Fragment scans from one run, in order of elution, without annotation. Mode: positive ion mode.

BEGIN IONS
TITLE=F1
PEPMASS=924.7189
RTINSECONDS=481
140.0665 7
184.0750 5
764.5797 5
806.6312 5
823.6561 20
824.6552 6
824.6851 4
839.6649 8
864.5683 3
864.6130 4
866.6693 100
873.1384 8
END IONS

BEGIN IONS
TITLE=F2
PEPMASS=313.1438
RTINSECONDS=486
59.0636 6
91.0548 73
121.0237 6
149.0224 100
170.0860 5
205.0876 38
212.1408 6
269.0359 6
296.2269 11
313.1452 59
END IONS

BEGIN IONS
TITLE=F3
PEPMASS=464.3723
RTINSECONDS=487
74.0974 70
88.1168 3
149.0256 2
171.1303 3
223.0611 5
301.1321 3
341.0287 3
343.0145 11
391.2812 3
405.3721 5
417.3287 4
431.0971 3
464.3674 100
END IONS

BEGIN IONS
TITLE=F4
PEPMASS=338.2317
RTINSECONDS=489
59.0625 100
60.0654 13
60.0825 23
69.0756 3
88.1146 3
149.0235 7
279.1592 5
321.3220 5
END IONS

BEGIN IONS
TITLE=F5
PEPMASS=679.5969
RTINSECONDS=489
59.0629 100
60.0652 6
581.5567 9
602.5909 22
603.5883 19
619.1744 9
620.5780 7
621.5966 6
677.4714 7
END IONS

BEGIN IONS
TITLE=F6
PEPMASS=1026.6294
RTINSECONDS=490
573.4791 1
575.4873 4
575.5193 3
599.5062 1
603.5215 1
642.5579 2
644.5165 1
655.5992 1
779.6235 1
780.5558 1
816.6780 1
820.6861 1
824.6299 1
837.6589 2
837.6888 4
837.7184 1
838.6242 1
838.6856 19
838.7494 2
841.6290 1
854.5887 1
854.6565 1
922.6080 1
964.6662 2
966.5818 1
966.6370 2
968.7211 3
990.5778 1
1009.7264 1
1009.7470 2
1009.7734 1
1010.7109 2
1023.3770 1
1023.3905 1
1023.4041 1
1026.6444 100
END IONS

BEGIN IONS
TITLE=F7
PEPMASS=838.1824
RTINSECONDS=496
654.6158 31
655.6185 46
778.6074 51
779.6137 100
838.1794 11
END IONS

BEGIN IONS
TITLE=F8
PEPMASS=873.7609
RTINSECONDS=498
184.0714 20
268.9792 8
645.6209 6
772.2686 4
786.5989 37
786.6310 11
813.5366 10
815.7026 100
837.6609 3
837.6810 6
END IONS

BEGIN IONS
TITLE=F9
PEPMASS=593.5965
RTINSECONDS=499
225.1068 7
309.3279 13
310.3085 33
312.2975 2
315.1199 2
327.3366 9
369.3466 2
413.2755 2
427.3254 2
431.3897 2
575.5653 3
576.5443 3
576.5840 3
593.5927 100
END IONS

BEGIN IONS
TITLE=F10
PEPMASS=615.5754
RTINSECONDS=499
252.9752 2
337.1181 1
484.3754 1
543.1511 1
557.1635 14
557.2141 1
580.3757 4
580.5338 3
598.5239 1
615.5817 100
END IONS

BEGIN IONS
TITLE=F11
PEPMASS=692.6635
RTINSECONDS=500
301.1421 30
302.1420 20
413.2657 69
414.2685 100
692.6614 45
END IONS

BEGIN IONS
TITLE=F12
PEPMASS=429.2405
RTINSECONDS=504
59.0617 4
149.0950 10
163.1131 22
165.0914 100
175.1070 7
177.0885 12
187.1089 6
187.1476 4
189.1238 6
191.1057 14
201.1194 4
205.1205 17
215.1485 4
219.1335 6
219.1463 4
233.1537 5
275.1973 3
303.2298 10
317.2426 3
331.2735 6
345.2657 7
383.3292 5
401.3420 6
411.3690 10
429.2358 95
END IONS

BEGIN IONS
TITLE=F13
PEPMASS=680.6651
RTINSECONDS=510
59.0629 16
264.2679 1
495.2634 4
551.3298 4
604.6003 5
607.3845 8
622.6056 1
662.6394 1
663.4510 26
678.4980 1
680.6641 100
END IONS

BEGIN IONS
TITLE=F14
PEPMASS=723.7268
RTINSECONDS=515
161.1310 3
301.2181 4
302.2216 3
319.2261 9
320.2291 7
369.3519 74
370.3555 100
670.5582 3
688.5729 25
END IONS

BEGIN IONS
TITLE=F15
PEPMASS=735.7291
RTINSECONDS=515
59.0650 3
88.1118 23
184.0687 1
264.2745 1
339.2871 2
351.2260 3
356.9884 2
382.3548 2
610.2861 3
618.1951 3
630.6103 21
648.6065 5
648.6655 1
653.5255 6
700.6505 2
700.6785 3
718.4385 3
735.7254 100
END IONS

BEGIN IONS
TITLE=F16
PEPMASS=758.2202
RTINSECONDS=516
147.0648 1
184.0731 4
207.0325 1
221.0843 3
281.0511 15
295.1045 1
326.9669 1
341.0176 6
355.0706 5
415.0358 5
429.0877 9
475.0042 1
503.1089 13
755.8010 1
758.2225 100
END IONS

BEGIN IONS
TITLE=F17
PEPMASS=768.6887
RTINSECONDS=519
88.1126 9
184.0716 3
282.2767 17
310.2893 1
310.3156 2
341.2978 1
389.3053 14
399.2086 1
414.2686 1
467.3616 1
469.3670 1
490.3823 1
495.4037 1
495.4272 1
509.4275 2
523.3717 2
524.3810 2
579.4805 1
579.5388 9
627.5198 2
627.5344 5
709.5472 3
733.5945 1
733.6462 1
750.5444 3
751.3794 1
751.5172 2
751.5447 2
766.1190 2
768.6813 100
END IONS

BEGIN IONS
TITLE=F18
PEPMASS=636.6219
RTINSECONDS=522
264.2682 34
282.2787 5
600.6060 9
618.6175 100
636.6264 31
END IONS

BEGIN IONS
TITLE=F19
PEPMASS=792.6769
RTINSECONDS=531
88.1129 17
89.1178 1
184.0687 1
308.2929 1
369.3341 1
369.3556 1
417.3734 1
493.3868 1
607.5701 7
651.5222 1
732.4940 1
749.4619 1
757.5590 1
757.6133 1
762.5005 1
775.6027 2
790.0538 1
792.6818 100
END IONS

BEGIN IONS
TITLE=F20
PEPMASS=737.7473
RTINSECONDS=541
59.0631 1
88.1125 18
179.0004 1
264.2673 2
431.2819 1
432.2827 1
579.5274 5
632.6320 10
650.6500 5
677.5014 1
702.5797 7
720.4985 1
720.5232 1
720.5563 1
720.5844 1
735.3696 1
737.7468 100
END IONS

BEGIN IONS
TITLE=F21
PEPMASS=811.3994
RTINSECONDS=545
184.0726 11
185.0748 1
709.3752 27
794.5696 1
811.4049 100
END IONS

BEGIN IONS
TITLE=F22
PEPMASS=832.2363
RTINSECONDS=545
147.0654 1
184.0731 2
207.0320 1
221.0841 3
281.0509 5
341.0187 2
355.0707 16
369.1227 1
400.9851 1
415.0374 2
429.0893 3
503.1004 2
503.1228 1
577.1229 1
649.5223 5
772.6229 1
773.5065 5
815.2037 1
832.2403 100
END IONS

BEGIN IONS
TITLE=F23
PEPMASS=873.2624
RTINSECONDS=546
59.0616 4
184.0716 3
268.9785 2
771.2691 1
786.6022 33
805.5560 1
813.4404 2
813.4810 2
815.6480 1
856.6950 2
870.4606 1
873.2665 100
END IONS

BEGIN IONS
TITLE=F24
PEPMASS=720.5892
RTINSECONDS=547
317.2128 5
335.2226 7
369.3507 89
579.5305 12
616.1700 4
685.5565 5
703.5586 6
703.5839 5
720.5857 100
END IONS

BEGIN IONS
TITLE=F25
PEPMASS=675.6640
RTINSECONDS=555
360.3516 32
640.6266 100
658.6376 4
675.6648 15
END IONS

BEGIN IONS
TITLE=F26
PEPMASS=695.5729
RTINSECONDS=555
327.2377 4
369.3507 24
580.5364 100
695.5770 100
END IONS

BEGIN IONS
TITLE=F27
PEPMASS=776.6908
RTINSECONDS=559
88.1126 14
102.0939 3
118.0872 2
119.0271 4
360.3528 9
616.1826 3
640.6306 79
675.6663 24
682.6326 2
759.5439 4
759.7249 9
759.7812 3
776.6872 100
END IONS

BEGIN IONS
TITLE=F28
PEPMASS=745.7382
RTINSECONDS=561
59.0614 5
88.0767 5
88.1127 34
184.0713 2
369.3459 3
369.3623 1
370.3459 2
641.6464 1
680.6371 2
685.5206 1
685.6222 2
687.5175 1
687.5657 5
745.7385 100
END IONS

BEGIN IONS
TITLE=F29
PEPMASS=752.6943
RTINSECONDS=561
74.0979 12
88.1128 100
89.1167 5
345.2553 7
369.3589 18
392.2892 6
413.2710 8
418.9555 6
579.5361 4
611.5339 7
688.6864 6
703.6614 7
711.3857 8
717.5822 12
735.5607 22
735.6133 5
750.2645 12
END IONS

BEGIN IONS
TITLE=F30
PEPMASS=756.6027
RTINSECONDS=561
337.2426 15
397.2901 1
416.2966 1
696.5815 32
756.6086 100
END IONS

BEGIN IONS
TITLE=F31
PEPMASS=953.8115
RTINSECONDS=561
149.0235 5
205.0850 10
279.1588 30
360.3529 8
640.6263 100
675.6640 24
END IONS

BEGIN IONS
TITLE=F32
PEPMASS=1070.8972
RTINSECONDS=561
413.2658 57
680.6203 67
1070.8917 100
END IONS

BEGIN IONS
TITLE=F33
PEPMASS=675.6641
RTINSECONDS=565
360.3515 15
640.6271 100
675.6638 14
END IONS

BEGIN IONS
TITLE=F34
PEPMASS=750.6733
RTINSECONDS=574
88.1129 26
617.1588 1
715.6019 2
750.6682 100
END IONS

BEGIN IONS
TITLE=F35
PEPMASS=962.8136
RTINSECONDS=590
59.0633 1
88.1121 6
431.3169 2
432.3192 2
446.3754 1
457.3268 3
458.3341 3
467.3442 1
468.3542 1
473.3212 1
517.3372 1
518.3544 2
623.4985 1
625.5134 1
641.5302 1
647.5100 1
649.5091 1
651.5104 1
651.5367 2
695.4208 1
696.4047 1
858.6965 2
860.6786 1
876.6915 1
902.6878 1
902.7279 1
927.7598 1
927.7944 2
945.7439 2
945.8078 2
962.8039 100
END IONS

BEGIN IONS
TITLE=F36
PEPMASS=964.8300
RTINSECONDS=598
88.1125 9
603.5319 1
623.4981 1
649.5060 1
651.5253 1
667.5469 1
685.4136 1
686.4294 1
686.6255 1
929.7703 2
947.7377 1
947.7649 1
949.7302 4
964.8288 100
END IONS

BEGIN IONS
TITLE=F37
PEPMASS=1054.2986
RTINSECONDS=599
184.0721 5
185.0759 1
221.0832 2
281.0517 3
295.1042 1
341.0176 1
355.0688 8
369.1145 1
415.0367 1
429.0893 5
503.1075 4
577.1263 1
771.6651 1
1037.2380 1
1037.2878 1
1050.8984 1
1054.2943 100
END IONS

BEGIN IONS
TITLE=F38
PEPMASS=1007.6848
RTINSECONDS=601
849.6981 2
925.7217 36
949.7224 44
1007.6854 100
END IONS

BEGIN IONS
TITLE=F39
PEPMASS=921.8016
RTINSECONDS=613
311.2359 5
312.2398 3
313.2730 5
575.5027 66
576.5046 100
577.5150 3
578.5187 6
599.4967 12
600.5086 18
601.5146 8
602.5204 3
622.4947 5
623.5010 12
624.5024 23
625.5170 3
647.5068 14
648.5052 32
649.5163 4
650.5219 4
903.8273 4
904.7427 40
905.7490 3
END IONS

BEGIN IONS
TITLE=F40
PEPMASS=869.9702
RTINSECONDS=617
184.0734 16
203.1749 4
549.4851 14
573.4919 10
575.4919 17
577.5221 10
597.5088 7
782.5518 100
782.5898 16
804.4783 12
811.5816 25
811.6138 8
852.7081 21
853.7285 13
END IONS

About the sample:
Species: Mus musculus
Study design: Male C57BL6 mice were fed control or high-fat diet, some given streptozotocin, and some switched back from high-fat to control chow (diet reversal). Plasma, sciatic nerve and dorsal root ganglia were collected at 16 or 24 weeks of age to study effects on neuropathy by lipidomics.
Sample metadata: strain: C57BL/6; time: 16 weeks of age; material: plasma; treatment: high-fat diet plus streptozotocin
Dataset: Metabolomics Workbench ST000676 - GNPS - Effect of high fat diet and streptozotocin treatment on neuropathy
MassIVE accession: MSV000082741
